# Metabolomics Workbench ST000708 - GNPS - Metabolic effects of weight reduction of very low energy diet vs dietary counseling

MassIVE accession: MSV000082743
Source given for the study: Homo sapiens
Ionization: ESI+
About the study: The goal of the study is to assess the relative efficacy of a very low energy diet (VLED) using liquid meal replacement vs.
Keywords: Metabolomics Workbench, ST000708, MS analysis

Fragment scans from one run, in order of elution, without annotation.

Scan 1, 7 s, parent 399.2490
Low (<4%)	381.292,216.974,214.946,180.967,174.931
Mid (4-15%)	299.145,213.044,199.065
High (15-50%)	256.952
Top (>50%)	338.953

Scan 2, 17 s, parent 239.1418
High (15-50%)	180.969,170.073,155.038,154.081,127.045,110.019,105.029,84.078
Top (>50%)	197.084,163.066

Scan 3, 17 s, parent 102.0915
Mid (4-15%)	60.081
Top (>50%)	60.044

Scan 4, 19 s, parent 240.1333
Mid (4-15%)	223.168,223.096,205.104,198.133,198.090,149.022
High (15-50%)	170.038,85.041
Top (>50%)	240.134,127.087

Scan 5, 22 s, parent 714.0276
High (15-50%)	615.818,533.817,284.972,276.905,270.824,136.939
Top (>50%)	549.959,294.873,292.872,112.895

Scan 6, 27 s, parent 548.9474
Top (>50%)	489.093,488.915,488.880,340.879,324.904,308.929,302.942,286.975,284.971,144.923

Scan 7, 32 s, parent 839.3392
High (15-50%)	839.340,425.136
Top (>50%)	453.168

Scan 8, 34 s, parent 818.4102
Low (<4%)	135.080
Mid (4-15%)	404.207,281.138,119.086
High (15-50%)	818.408,432.238,387.178
Top (>50%)	415.211

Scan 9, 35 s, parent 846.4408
Low (<4%)	397.201,295.117,135.081
Mid (4-15%)	281.138,119.086
High (15-50%)	846.441,432.238
Top (>50%)	415.211

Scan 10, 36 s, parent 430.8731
Mid (4-15%)	279.117
High (15-50%)	414.195
Top (>50%)	415.211,297.136,133.068

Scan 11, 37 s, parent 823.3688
High (15-50%)	823.365,409.162
Top (>50%)	437.191

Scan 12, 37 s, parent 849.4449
High (15-50%)	435.248,434.243,433.241,432.238,418.220,415.212,119.086
Top (>50%)	849.446,417.217,416.215

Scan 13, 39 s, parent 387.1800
Low (<4%)	281.103,227.050,119.050
Mid (4-15%)	275.069,267.124,231.078,121.065
High (15-50%)	175.016
Top (>50%)	331.131,105.071

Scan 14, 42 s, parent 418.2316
Mid (4-15%)	401.201,267.120,249.115,136.084,135.079,133.064,107.085
High (15-50%)	121.093
Top (>50%)	120.089,119.085

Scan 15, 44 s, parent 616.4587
Low (<4%)	599.477,349.254,233.175,117.092,59.053
Mid (4-15%)	557.159,175.135
High (15-50%)	599.441,230.249
Top (>50%)	616.464

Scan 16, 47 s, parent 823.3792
Low (<4%)	455.167
High (15-50%)	823.376,409.174
Top (>50%)	437.193

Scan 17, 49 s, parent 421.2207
Low (<4%)	403.287,375.152,338.967,256.974,256.961,185.113
Mid (4-15%)	257.000,153.075
High (15-50%)	287.148
Top (>50%)	421.221

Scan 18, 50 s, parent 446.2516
Low (<4%)	415.215,281.138
Mid (4-15%)	428.892,295.161,149.096,135.082
High (15-50%)	446.253,133.103,119.086
Top (>50%)	429.228

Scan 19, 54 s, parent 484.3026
Mid (4-15%)	467.370,449.364,413.341,403.353,389.345,251.129,100.115
High (15-50%)	431.353,88.114
Top (>50%)	484.307

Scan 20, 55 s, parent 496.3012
Low (<4%)	479.383,461.363,443.353,438.175,397.205,263.122,119.087,83.086
High (15-50%)	100.114
Top (>50%)	496.306

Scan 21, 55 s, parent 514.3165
Low (<4%)	497.382,454.168,295.119,281.141,135.080,83.088
Mid (4-15%)	415.211,119.087
High (15-50%)	100.114
Top (>50%)	514.315

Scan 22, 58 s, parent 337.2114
Low (<4%)	256.965,254.156,254.139,187.118,159.110,133.060,119.087
Mid (4-15%)	277.019
High (15-50%)	216.948
Top (>50%)	337.214

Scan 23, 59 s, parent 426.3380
Mid (4-15%)	409.247
High (15-50%)	409.338,409.277,391.319,390.342,283.176,133.086,88.115
Top (>50%)	426.341,409.311

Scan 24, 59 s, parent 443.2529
High (15-50%)	383.185,361.168,323.217,323.021,147.121,147.114,100.113
Top (>50%)	339.015,119.084,59.062

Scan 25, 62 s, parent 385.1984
Mid (4-15%)	368.385,368.313,251.119,133.088
High (15-50%)	367.112,332.272,325.048,251.132
Top (>50%)	265.147,133.065

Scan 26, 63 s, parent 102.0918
Mid (4-15%)	60.083
Top (>50%)	102.094,60.048

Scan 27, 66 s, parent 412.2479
Mid (4-15%)	352.171,275.211,245.117,133.068,83.089
High (15-50%)	395.269,359.291
Top (>50%)	412.247,377.302,100.112

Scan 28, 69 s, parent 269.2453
High (15-50%)	251.138,191.188,149.025,126.017,123.114,83.050,69.068
Top (>50%)	252.189,196.099,143.055

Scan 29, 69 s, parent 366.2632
Low (<4%)	282.202,223.110
Mid (4-15%)	349.275,324.193,303.268,279.100,279.083,265.144
High (15-50%)	366.259
Top (>50%)	88.114

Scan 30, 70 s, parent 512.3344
Low (<4%)	468.372,459.375,458.383,409.283,406.370,184.092,104.108
Mid (4-15%)	327.196,184.073
Top (>50%)	512.339

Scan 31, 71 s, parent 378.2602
Mid (4-15%)	361.293,257.979,256.005,167.081,83.087
High (15-50%)	257.966
Top (>50%)	378.261,279.098,256.962,100.113

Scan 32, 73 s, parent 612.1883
Low (<4%)	582.276,271.207,215.144
Mid (4-15%)	483.029,335.179,223.050
High (15-50%)	539.095,279.110
Top (>50%)	612.189,595.161

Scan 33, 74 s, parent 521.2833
Low (<4%)	338.280,86.098
Mid (4-15%)	125.000,105.111,104.107
High (15-50%)	503.331,185.076
Top (>50%)	184.073

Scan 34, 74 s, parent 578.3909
Mid (4-15%)	578.390,502.329,184.072
Top (>50%)	520.339

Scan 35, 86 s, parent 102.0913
Mid (4-15%)	60.086
Top (>50%)	102.094,60.048

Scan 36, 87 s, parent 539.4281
Mid (4-15%)	522.422,486.393,485.403,485.384,467.381,391.360
High (15-50%)	539.428,504.410,503.411
Top (>50%)	521.419

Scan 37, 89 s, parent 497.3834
Low (<4%)	420.260
Mid (4-15%)	495.766,314.277,125.001,105.111,86.098
High (15-50%)	479.334,185.077,104.108
Top (>50%)	184.074

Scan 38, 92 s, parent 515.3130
Low (<4%)	476.769,240.100,162.947
Mid (4-15%)	485.775,478.329,478.253,431.191,313.273,104.108
Top (>50%)	515.312

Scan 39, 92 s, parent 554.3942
Low (<4%)	104.108
Mid (4-15%)	554.392,478.329,184.073
Top (>50%)	496.339

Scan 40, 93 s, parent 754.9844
Mid (4-15%)	519.320,497.332,478.331,459.259,459.239,184.072,104.108
Top (>50%)	754.986,518.323,496.340

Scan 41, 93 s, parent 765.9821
Low (<4%)	519.325,516.662,104.108
High (15-50%)	459.250
Top (>50%)	518.322

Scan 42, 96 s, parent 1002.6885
Low (<4%)	910.546,754.994,459.251,184.073
Mid (4-15%)	510.359,478.331
High (15-50%)	992.678,518.320,496.340
Top (>50%)	991.666

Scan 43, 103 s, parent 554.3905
Low (<4%)	104.108
Mid (4-15%)	554.391,478.329,184.073
Top (>50%)	496.339

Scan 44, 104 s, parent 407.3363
Mid (4-15%)	264.124,149.023,133.080,89.063
High (15-50%)	347.211,286.989,239.147
Top (>50%)	407.330

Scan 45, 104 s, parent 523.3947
Low (<4%)	446.279
Mid (4-15%)	521.697,340.293,125.000,105.111,86.098
High (15-50%)	185.076,104.108
Top (>50%)	505.347,184.074

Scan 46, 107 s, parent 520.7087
Mid (4-15%)	104.104
High (15-50%)	457.216,184.074
Top (>50%)	502.355

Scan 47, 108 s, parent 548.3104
Low (<4%)	546.587,166.059,125.005
Mid (4-15%)	531.197,530.367,162.953,104.109
High (15-50%)	489.241
Top (>50%)	548.313,184.074

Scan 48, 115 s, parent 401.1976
Low (<4%)	341.090,271.160
Mid (4-15%)	341.118
High (15-50%)	341.182
Top (>50%)	401.198

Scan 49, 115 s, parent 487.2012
Mid (4-15%)	353.128
High (15-50%)	219.053
Top (>50%)	487.198

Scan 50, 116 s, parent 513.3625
Low (<4%)	329.289,184.089,105.112,104.109
Mid (4-15%)	495.349,186.078,185.077,184.073
High (15-50%)	457.154
Top (>50%)	513.364

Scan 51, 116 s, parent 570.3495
Mid (4-15%)	553.427,512.365,327.199,221.139,89.061
High (15-50%)	570.352,511.282,177.112,133.086
Top (>50%)	371.228

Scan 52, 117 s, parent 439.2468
Low (<4%)	207.101,135.079
Mid (4-15%)	439.248,379.214
Top (>50%)	319.194

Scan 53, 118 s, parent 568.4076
Low (<4%)	104.108
Mid (4-15%)	568.410,492.346,184.073
Top (>50%)	510.356

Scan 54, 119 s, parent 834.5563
Low (<4%)	817.317,554.343,548.302,510.358
Mid (4-15%)	554.316,473.265,451.234,451.217
Top (>50%)	834.555,532.342

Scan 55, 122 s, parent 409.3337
Top (>50%)	392.274,321.242,279.189,275.146,265.177,179.108,177.089,165.092,151.077,149.024

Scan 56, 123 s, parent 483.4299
Low (<4%)	195.124
Mid (4-15%)	239.149,178.114,177.111,134.089
High (15-50%)	133.085,89.060
Top (>50%)	466.382,284.178,283.174

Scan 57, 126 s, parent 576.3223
Low (<4%)	411.183,307.116,263.128,235.146,133.065
Mid (4-15%)	397.200,119.085
High (15-50%)	531.272,88.113
Top (>50%)	576.323

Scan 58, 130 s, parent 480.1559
Mid (4-15%)	445.113,266.996
High (15-50%)	463.130,371.101,355.069,297.083,207.032,149.045
Top (>50%)	281.051,223.063

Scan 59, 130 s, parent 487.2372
Mid (4-15%)	151.050
High (15-50%)	217.094
Top (>50%)	281.073,235.110

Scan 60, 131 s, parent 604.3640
Low (<4%)	531.293,524.471,435.187,116.142
Mid (4-15%)	531.253,487.281,341.304,74.097
High (15-50%)	546.352
Top (>50%)	604.360
